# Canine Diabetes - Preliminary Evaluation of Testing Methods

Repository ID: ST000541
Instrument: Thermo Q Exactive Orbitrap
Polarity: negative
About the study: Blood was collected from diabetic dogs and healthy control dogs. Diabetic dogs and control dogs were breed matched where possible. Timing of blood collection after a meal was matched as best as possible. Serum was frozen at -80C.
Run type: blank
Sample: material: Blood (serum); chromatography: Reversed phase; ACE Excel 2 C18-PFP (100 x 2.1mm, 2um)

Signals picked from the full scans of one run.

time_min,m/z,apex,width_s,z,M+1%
0.61,298.8869,4.8e4,1,-,-
0.61,280.9057,4.5e4,1,-,-
0.61,180.9236,4.4e4,1,-,-
0.61,186.0020,4.3e4,1,-,-
0.61,348.8931,3.2e4,1,-,-
0.61,124.9836,3.1e4,2,-,-
0.62,376.9031,2.9e5,1,-,-
0.62,128.9804,2.7e5,2,-,-
0.62,178.9573,1.8e5,3,-,-
0.62,340.9365,1.4e5,1,-,-
0.62,123.9021,1.4e5,1,-,-
0.62,304.9024,1.4e5,1,-,-
0.62,294.9533,1.2e5,2,-,-
0.62,470.9250,6.5e4,1,-,-
0.62,254.9269,6.3e4,1,-,-
0.62,408.9195,5.0e4,1,-,-
0.62,430.9283,4.9e4,1,-,-
0.62,402.8851,4.8e4,2,-,-
0.62,232.9443,4.7e4,1,-,-
0.62,230.9754,4.0e4,1,-,-
0.62,404.8841,4.0e4,2,-,-
0.62,712.8256,3.9e4,1,-,-
0.62,190.9754,3.5e4,1,-,-
0.62,342.9488,3.3e4,2,-,-
0.62,582.8852,2.6e5,2,-,-
0.62,362.9404,1.6e5,2,-,-
0.62,512.8790,1.4e5,2,-,-
0.62,394.8907,1.0e5,2,-,-
0.62,155.9914,9.8e4,3,-,-
0.62,199.9811,6.8e4,2,-,-
0.62,322.9141,5.5e4,1,-,-
0.62,354.9449,5.2e4,2,-,-
0.62,129.9756,5.1e4,2,-,-
0.62,581.8655,5.0e4,1,-,-
0.62,167.9914,5.0e4,2,-,-
0.62,250.9421,4.7e4,2,-,-
0.62,362.9195,4.1e4,1,-,-
0.62,286.9575,3.9e4,1,-,-
0.62,498.9165,3.0e4,1,-,-
0.63,446.8752,2.2e5,2,1,16
0.63,116.9344,1.9e5,1,-,-
0.63,292.9507,1.7e5,2,-,-
0.63,424.8936,1.4e5,2,-,-
0.63,184.9702,1.0e5,2,-,-
0.63,760.8519,1.0e5,2,-,-
0.63,517.8846,8.6e4,2,-,-
0.63,244.9286,8.1e4,2,-,-
0.63,692.8395,7.8e4,1,-,-
0.63,211.9811,7.6e4,2,-,-
0.63,203.8688,5.9e4,1,-,-
0.63,549.8660,5.8e4,2,-,-
0.63,694.8766,5.5e4,1,-,-
0.63,684.8388,5.3e4,2,-,-
0.63,482.8853,5.3e4,2,-,-
0.63,872.8278,4.4e4,1,-,-
0.63,804.8145,4.4e4,1,-,-
0.63,566.9031,4.1e4,1,-,-
0.63,918.7905,4.1e4,1,-,-
0.63,604.8837,3.7e4,2,-,-
0.63,274.9397,3.6e4,1,-,-
0.63,402.9111,2.7e5,2,-,-
0.63,721.8566,1.6e5,2,-,-
0.63,823.8425,1.6e5,2,-,-
0.63,786.8385,1.5e5,2,-,-
0.63,854.8234,1.2e5,2,-,-
0.63,686.8548,9.0e4,2,-,-
0.63,336.9411,8.8e4,2,-,-
0.63,551.8802,8.3e4,2,-,-
0.63,670.8574,6.6e4,2,-,-
0.63,445.8678,6.5e4,2,-,-
0.63,790.3465,6.1e4,1,-,-
0.63,205.8672,5.9e4,1,-,-
0.63,512.8460,5.7e4,2,-,-
0.63,722.3599,5.1e4,1,-,-
0.63,617.8616,4.2e4,1,-,-
0.63,480.8694,3.4e4,1,-,-
0.63,720.8428,2.5e5,2,-,-
0.63,789.8469,2.0e5,2,-,-
0.63,514.8612,1.6e5,2,1,34
0.63,468.8833,1.3e5,2,-,-
0.63,582.8459,9.3e4,2,-,-
0.63,558.8835,9.0e4,2,-,-
0.63,383.9240,9.0e4,2,-,-
0.63,550.8726,7.8e4,1,-,-
0.63,583.8560,7.5e4,1,-,-
0.63,892.8270,7.0e4,2,-,-
0.63,618.8618,7.0e4,2,-,-
0.63,552.8887,7.0e4,2,-,-
0.63,602.8416,6.8e4,2,-,-
0.63,926.3224,5.9e4,1,-,-
0.63,791.3483,5.3e4,1,-,-
0.63,624.8246,5.0e4,2,-,-
0.63,195.9862,5.0e4,1,-,-
0.63,689.3648,5.0e4,1,-,-
0.63,621.3775,4.3e4,2,-,-
0.63,892.3308,3.7e4,2,1,57
0.63,654.3657,3.5e4,1,-,-
0.63,711.8709,3.5e4,1,-,-
0.63,357.9383,3.4e4,1,-,-
0.63,688.3603,3.3e4,1,-,-
0.64,652.8541,2.6e5,2,1,56
0.64,856.8193,1.8e5,2,-,-
0.64,687.8631,1.6e5,2,-,-
0.64,619.8691,1.2e5,2,-,-
0.64,356.9056,6.2e4,2,-,-
0.64,479.8623,5.2e4,1,-,-
0.64,622.3853,5.2e4,2,-,-
0.64,223.9784,4.0e4,1,-,-
0.64,562.8983,3.6e4,1,-,-
0.64,689.8713,3.0e5,2,-,-
0.64,755.8534,1.7e5,2,-,-
0.64,621.8829,1.6e5,2,-,-
0.64,857.8343,1.5e5,2,-,-
0.64,378.8883,1.3e5,2,-,-
0.64,994.8091,1.1e5,2,1,54
0.64,974.1605,1.0e5,1,-,-
0.64,758.3607,9.0e4,2,-,-
0.64,650.8318,7.9e4,1,-,-
0.64,655.3714,6.3e4,2,-,-
0.64,756.3521,4.8e4,1,-,-
0.64,993.8060,4.2e4,1,-,-
0.64,698.8700,3.5e4,1,-,-
0.64,825.8461,2.6e5,2,-,-
0.64,893.8330,2.0e5,2,-,-
0.64,924.8085,1.7e5,2,1,72
0.64,688.8631,1.6e5,2,-,-
0.64,756.8513,1.6e5,2,-,-
0.64,620.8754,1.5e5,2,-,-
0.64,824.8390,1.4e5,2,-,-
0.64,792.3537,1.3e5,2,-,-
0.64,826.3483,1.0e5,1,-,-
0.64,724.3666,9.8e4,2,-,-
0.64,690.3713,9.2e4,2,-,-
0.64,894.3351,9.0e4,2,-,-
0.64,962.3223,7.0e4,1,-,-
0.64,656.3787,6.5e4,2,-,-
0.64,858.3366,6.5e4,1,1,71
0.64,142.9961,5.3e4,1,-,-
0.64,151.9965,5.3e4,1,-,-
0.64,824.3430,5.0e4,2,-,-
0.64,723.3597,4.6e4,2,-,-
0.64,553.8964,3.9e4,1,-,-
0.64,319.9552,3.7e4,1,-,-
0.64,960.3168,3.7e4,1,-,-
0.65,895.3426,2.9e5,1,-,-
0.65,929.3357,2.9e5,1,2,98
0.65,963.3293,2.4e5,1,-,-
0.65,788.8316,2.2e5,2,-,-
0.65,657.3867,1.8e5,1,-,-
0.65,961.8191,1.6e5,2,-,-
0.65,860.3412,1.5e5,2,-,-
0.65,247.9483,1.2e5,3,-,-
0.65,891.8298,1.1e5,2,-,-
0.65,959.8145,9.4e4,2,1,75
0.65,951.4967,9.3e4,1,-,-
0.65,623.3937,8.7e4,1,-,-
0.65,997.3221,8.7e4,1,2,86
0.65,928.3277,7.9e4,2,-,-
0.65,990.7884,4.5e4,2,-,-
0.65,630.8835,3.6e4,1,-,-
0.65,691.3801,3.0e5,2,2,52
0.65,140.9806,1.0e5,3,-,-
0.65,322.9033,9.8e4,1,-,-
0.65,96.9598,2.0e5,1,-,-
0.65,113.9808,1.6e5,3,-,-
0.65,254.9164,1.4e5,1,-,-
0.65,164.9474,1.1e5,1,-,-
0.65,789.3431,6.4e4,1,-,-
0.65,458.8801,6.1e4,1,-,-
0.65,594.8542,5.9e4,1,-,-
0.65,888.8122,4.8e4,1,-,-
0.65,523.9175,4.1e4,1,-,-
0.66,148.9436,1.4e5,1,-,-
0.66,226.8871,1.5e5,1,-,-
0.66,602.7019,3.1e5,1,-,-
0.66,284.8455,2.0e5,1,-,-
0.67,618.6579,3.0e5,1,-,-
0.67,716.6239,2.9e5,1,-,-
0.67,714.6266,2.8e5,1,-,-
0.67,620.6553,2.5e5,1,-,-
0.67,555.6860,2.5e5,1,-,-
0.67,132.8679,2.4e5,1,-,-
0.67,764.5533,2.4e5,2,-,-
0.67,619.6566,2.4e5,1,-,-
0.67,134.8653,2.2e5,1,-,-
0.67,774.5818,2.2e5,1,-,-
0.67,654.6722,2.2e5,1,-,-
0.67,766.5512,2.1e5,1,-,-
0.67,677.6155,2.1e5,1,-,-
0.67,660.6621,2.1e5,1,-,-
0.67,556.6843,2.0e5,1,-,-
0.67,468.7256,1.9e5,2,-,-
0.67,678.6142,1.8e5,1,-,-
0.67,674.5984,1.8e5,1,-,-
0.67,418.7996,1.6e5,1,-,-
0.67,594.6723,1.5e5,1,-,-
0.67,772.5828,1.4e5,1,-,-
0.67,704.5986,2.7e5,2,-,-
0.67,612.6479,2.3e5,1,-,-
0.67,551.6692,2.3e5,2,-,-
0.67,672.6007,2.3e5,2,-,-
0.67,614.6428,2.2e5,1,-,-
0.67,585.6632,2.0e5,1,-,-
0.67,760.5334,1.9e5,1,-,-
0.67,826.5078,1.9e5,1,-,-
0.67,615.6407,1.9e5,1,-,-
0.67,702.5776,1.8e5,1,-,-
0.67,759.5358,1.8e5,1,-,-
0.67,613.6446,1.8e5,2,-,-
0.67,158.9786,1.8e5,1,-,-
0.67,645.6165,1.7e5,1,-,-
0.67,671.6012,1.6e5,2,-,-
0.67,164.9271,1.6e5,2,-,-
0.67,820.5129,1.5e5,2,-,-
0.67,676.6149,1.4e5,1,-,-
0.67,819.4945,1.4e5,1,-,-
0.67,882.4681,1.4e5,1,-,-
0.67,703.5789,1.3e5,2,-,-
0.67,762.5516,1.3e5,1,-,-
0.67,224.8648,3.0e5,3,-,-
0.67,608.6319,2.9e5,2,-,-
0.67,824.5082,2.5e5,2,-,-
0.67,550.6718,2.2e5,2,-,-
0.67,526.6825,1.9e5,2,-,-
0.67,872.4379,1.7e5,2,-,-
0.67,284.8210,1.6e5,2,-,-
0.67,577.6320,1.6e5,2,-,-
0.67,727.5424,1.4e5,2,-,-
0.67,544.6574,1.4e5,2,-,-
0.67,940.4243,9.9e4,1,-,-
0.68,667.5872,3.1e5,2,-,-
0.68,668.5856,3.0e5,2,1,66
0.68,546.6551,2.6e5,2,-,-
0.68,818.4782,2.4e5,2,-,-
0.68,573.6358,2.1e5,2,-,-
0.68,724.5343,1.8e5,1,-,-
0.68,719.5228,1.8e5,2,-,-
0.68,928.3867,1.6e5,2,-,-
0.68,539.6429,1.4e5,2,-,-
0.68,476.6711,1.2e5,2,-,-
0.68,486.6992,1.1e5,2,-,-
0.68,716.5158,2.9e5,2,-,-
0.68,693.5488,2.9e5,2,-,-
0.68,749.5057,2.7e5,2,-,-
0.68,642.6015,2.5e5,2,-,-
0.68,720.5298,2.3e5,2,-,-
0.68,700.5623,2.3e5,2,-,-
0.68,576.6127,2.0e5,2,-,-
0.68,723.5291,1.9e5,2,-,-
0.68,930.3944,1.8e5,2,1,72
0.68,868.4226,1.8e5,2,1,50
0.68,94.9493,1.7e5,3,-,-
0.68,726.5428,1.5e5,2,-,-
0.68,861.4065,1.2e5,2,-,-
0.68,884.3716,1.1e5,1,-,-
0.68,545.6576,3.0e5,2,-,-
0.68,513.6593,2.9e5,2,-,-
0.68,834.4288,2.8e5,2,-,-
0.68,665.5671,2.7e5,2,-,-
0.68,751.5077,2.5e5,2,-,-
0.68,752.5112,2.3e5,2,1,66
0.68,837.4417,2.3e5,1,-,-
0.68,841.4569,2.0e5,1,1,67
0.68,980.3236,1.9e5,2,-,-
0.68,666.5872,1.9e5,2,-,-
0.68,482.6839,1.9e5,2,-,-
0.68,870.4359,1.8e5,2,1,46
0.68,484.6809,1.6e5,1,-,-
0.68,848.4737,1.5e5,1,-,-
0.68,876.4444,1.5e5,2,-,-
0.68,889.3768,1.1e5,2,-,-
0.68,786.5021,9.7e4,1,-,-
0.68,489.6953,8.2e4,1,-,-
0.69,517.6758,3.1e5,2,-,-
0.69,754.5249,3.0e5,2,1,55
0.69,830.4149,2.5e5,2,-,-
0.69,602.6126,2.0e5,1,-,-
0.69,487.6985,1.9e5,2,-,-
0.69,979.3249,1.7e5,2,-,-
0.69,695.5597,1.5e5,2,-,-
0.69,778.4863,1.5e5,1,-,-
0.69,923.3701,1.5e5,2,-,-
0.69,988.3526,1.3e5,1,-,-
0.69,895.3981,1.2e5,1,-,-
0.69,538.6237,1.2e5,2,-,-
0.69,750.5068,2.9e5,2,-,-
0.69,924.3717,2.8e5,2,1,70
0.69,862.4090,2.6e5,2,1,74
0.69,542.6387,2.3e5,2,-,-
0.69,505.6534,2.3e5,2,-,-
0.69,809.4658,2.3e5,2,-,-
0.69,479.6662,1.8e5,2,-,-
0.69,547.6533,1.6e5,2,-,-
0.69,977.3144,1.3e5,1,-,-
0.69,691.5516,2.9e5,2,-,-
0.69,715.5153,2.7e5,2,-,-
0.69,540.6429,2.6e5,2,-,-
0.69,810.4812,2.5e5,2,-,-
0.69,606.6092,2.5e5,2,-,-
0.69,711.5002,2.3e5,2,-,-
0.69,835.4321,2.3e5,2,1,77
0.69,722.5284,2.2e5,2,-,-
0.69,721.5290,2.2e5,2,-,-
0.69,838.4444,2.1e5,2,1,81
0.69,811.4690,1.8e5,2,-,-
0.69,874.4373,1.7e5,2,-,-
0.69,779.4862,1.7e5,2,-,-
0.69,932.3965,1.6e5,2,-,-
0.69,813.4789,1.6e5,2,-,-
0.69,783.4986,1.2e5,1,-,-
0.70,833.4303,2.9e5,2,-,-
0.70,832.4280,2.8e5,2,-,-
0.70,801.4392,2.8e5,2,-,-
0.70,717.5127,2.6e5,2,1,66
0.70,541.6416,2.6e5,2,-,-
0.70,537.6244,2.5e5,2,-,-
0.70,483.6821,2.2e5,2,-,-
0.70,400.7381,2.1e5,3,-,-
0.70,780.4862,2.0e5,1,1,60
0.70,776.4718,1.9e5,2,-,-
0.70,342.7790,1.9e5,2,-,-
0.70,984.3301,1.3e5,2,-,-
0.70,480.6644,1.2e5,1,-,-
0.70,864.4067,3.0e5,2,1,44
0.70,860.4090,2.7e5,2,-,-
0.70,509.6411,2.7e5,2,-,-
0.70,831.4206,2.7e5,2,-,-
0.70,536.6265,2.6e5,2,-,-
0.70,803.4507,2.6e5,2,-,-
0.70,710.4992,2.4e5,2,-,-
0.70,978.3230,2.2e5,2,-,-
0.70,535.6277,2.2e5,2,-,-
0.70,478.6678,2.1e5,2,-,-
0.70,774.4711,1.7e5,2,-,-
0.70,477.6698,1.7e5,2,-,-
0.70,534.6317,1.4e5,1,-,-
0.70,982.3262,1.4e5,2,-,-
0.70,567.6015,3.0e5,2,-,-
0.70,713.4991,2.6e5,2,-,-
0.70,887.3688,2.0e5,2,1,83
0.71,909.3418,2.8e5,1,-,-
0.71,531.6113,2.8e5,1,-,-
0.71,732.4692,2.8e5,1,-,-
0.71,770.4554,2.7e5,2,-,-
0.71,974.2986,2.6e5,2,1,54
0.71,530.6136,2.6e5,1,-,-
0.71,472.6548,2.6e5,1,-,-
0.71,471.6561,2.3e5,2,-,-
0.71,533.6083,2.0e5,1,-,-
0.71,859.3945,1.8e5,2,-,-
0.71,703.4891,1.6e5,1,-,-
0.71,820.4072,1.6e5,1,-,-
0.71,221.0703,1.5e5,4,-,-
0.71,644.5334,1.2e5,1,-,-
0.71,672.5148,2.7e5,1,-,-
0.71,966.3006,2.7e5,1,-,-
0.71,908.3431,2.7e5,1,-,-
0.71,762.4483,2.4e5,1,-,-
0.71,475.6483,2.2e5,1,-,-
0.71,392.7077,2.1e5,1,-,-
0.71,586.5747,1.9e5,1,-,-
0.71,848.3863,1.8e5,1,-,-
0.71,510.6226,1.4e5,1,-,-
0.71,81.9777,2.0e5,5,-,-
0.71,216.8332,1.6e5,3,-,-
0.72,284.8458,1.8e5,2,-,-
0.72,286.8428,1.8e5,2,-,-
0.72,344.8010,8.3e4,2,-,-
0.72,342.8035,7.2e4,1,-,-
0.72,148.8564,9.8e4,2,-,-
0.72,82.9532,6.9e4,1,-,-
0.72,262.7838,5.7e4,2,-,-
0.73,172.8430,2.6e5,3,-,-
0.73,176.8586,2.1e5,1,-,-
0.73,257.8190,1.5e5,1,-,-
0.73,255.8219,1.2e5,1,-,-
0.73,182.8555,9.0e4,1,-,-
0.73,83.9748,8.0e4,4,-,-
0.73,134.8946,7.7e4,1,-,-
0.73,134.9176,7.7e4,1,-,-
0.73,171.8470,6.2e4,1,-,-
0.73,259.8159,5.7e4,1,-,-
0.73,142.9495,5.0e4,1,-,-
0.73,228.8630,4.9e4,1,-,-
0.73,264.7806,4.7e4,1,-,-
0.73,223.0676,4.6e4,2,-,-
0.73,226.8685,4.5e4,1,-,-
0.73,180.8600,3.0e5,1,-,-
0.73,178.8586,2.3e5,1,-,-
0.73,132.0302,2.3e5,2,-,-
0.73,177.8599,2.2e5,1,-,-
0.73,174.8607,2.1e5,1,-,-
0.73,134.8653,1.9e5,3,-,-
0.73,148.8914,1.6e5,1,-,-
0.73,179.8597,1.3e5,1,-,-
0.73,170.8334,1.0e5,7,-,-
0.73,178.9248,8.5e4,1,-,-
0.73,196.8546,8.0e4,1,-,-
0.73,169.8339,7.5e4,1,-,-
0.73,136.8627,7.0e4,3,-,-
